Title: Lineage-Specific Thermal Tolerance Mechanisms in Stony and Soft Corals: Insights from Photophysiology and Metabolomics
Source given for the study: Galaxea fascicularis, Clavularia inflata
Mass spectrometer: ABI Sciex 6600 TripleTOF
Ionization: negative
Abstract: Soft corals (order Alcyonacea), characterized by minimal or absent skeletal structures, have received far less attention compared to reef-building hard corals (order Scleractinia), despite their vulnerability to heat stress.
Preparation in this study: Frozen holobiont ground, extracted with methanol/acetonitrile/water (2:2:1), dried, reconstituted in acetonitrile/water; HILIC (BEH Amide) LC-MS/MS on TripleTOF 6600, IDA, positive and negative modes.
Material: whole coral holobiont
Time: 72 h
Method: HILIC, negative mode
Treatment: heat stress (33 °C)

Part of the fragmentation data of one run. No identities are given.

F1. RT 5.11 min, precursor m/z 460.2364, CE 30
very strong (> 50 %): m/z 372.191
strong (15–50 %): m/z 158.094,416.225

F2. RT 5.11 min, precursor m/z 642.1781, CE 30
very strong (> 50 %): m/z 642.184
weak (≤ 4 %): m/z 598.395

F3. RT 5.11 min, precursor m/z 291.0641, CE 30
very strong (> 50 %): m/z 72.994,230.950
strong (15–50 %): m/z 254.951

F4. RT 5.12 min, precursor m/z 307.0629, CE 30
very strong (> 50 %): m/z 114.000

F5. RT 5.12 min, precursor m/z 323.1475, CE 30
very strong (> 50 %): m/z 260.111
strong (15–50 %): m/z 61.992

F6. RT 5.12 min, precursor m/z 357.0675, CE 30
very strong (> 50 %): m/z 59.014,295.046,303.043

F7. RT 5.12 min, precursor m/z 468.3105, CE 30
very strong (> 50 %): m/z 61.988
medium (4–15 %): m/z 468.314
weak (≤ 4 %): m/z 205.993,252.030

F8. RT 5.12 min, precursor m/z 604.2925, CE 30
very strong (> 50 %): m/z 560.251

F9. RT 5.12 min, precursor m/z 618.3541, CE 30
very strong (> 50 %): m/z 618.358
strong (15–50 %): m/z 618.340
medium (4–15 %): m/z 618.275
weak (≤ 4 %): m/z 618.398

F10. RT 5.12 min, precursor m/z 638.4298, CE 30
very strong (> 50 %): m/z 638.422
medium (4–15 %): m/z 638.463

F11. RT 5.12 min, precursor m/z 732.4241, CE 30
very strong (> 50 %): m/z 732.434
strong (15–50 %): m/z 679.311
medium (4–15 %): m/z 714.356

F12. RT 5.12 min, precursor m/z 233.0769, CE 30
very strong (> 50 %): m/z 154.946
strong (15–50 %): m/z 59.013,136.937
medium (4–15 %): m/z 99.058,214.914
